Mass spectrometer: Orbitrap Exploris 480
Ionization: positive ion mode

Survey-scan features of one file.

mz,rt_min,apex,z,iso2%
358.228,0.21,6.8e6,-,-
373.247,0.21,2.4e6,-,-
391.230,0.21,4.8e5,-,-
363.199,0.21,3.4e5,-,-
383.184,0.21,2.0e5,-,-
378.323,0.21,1.6e5,-,-
366.160,0.21,1.2e5,-,-
394.212,0.21,1.2e5,-,-
389.251,0.22,5.0e5,1,-
398.241,0.22,2.3e5,-,-
383.277,0.22,1.4e5,-,-
362.957,0.22,1.2e5,-,-
350.186,0.22,1.2e5,-,-
384.207,0.24,8.4e5,-,-
391.301,0.24,6.4e5,-,-
393.310,0.24,4.7e5,-,-
396.171,0.24,1.5e5,-,-
353.304,0.24,1.4e5,-,-
381.313,0.24,1.4e5,-,-
368.139,0.24,1.3e5,-,-
351.215,0.24,1.3e5,-,-
361.221,0.25,8.9e5,1,-
391.342,0.25,3.1e5,-,-
357.240,0.25,2.4e5,-,-
373.185,0.25,1.7e5,1,-
370.387,0.25,1.3e5,-,-
365.157,0.26,7.3e5,-,-
393.189,0.26,2.9e5,-,-
355.153,0.26,2.2e5,-,-
399.272,0.26,1.2e5,-,-
385.292,0.27,2.4e6,1,-
354.337,0.27,1.2e6,-,-
369.298,0.27,1.0e6,-,-
388.282,0.27,6.5e5,-,-
366.261,0.27,2.6e5,1,-
357.347,0.27,2.2e5,1,12
390.709,0.27,1.7e5,2,-
377.266,0.27,1.5e5,1,-
383.204,0.28,4.1e6,-,-
352.321,0.28,3.2e6,1,-
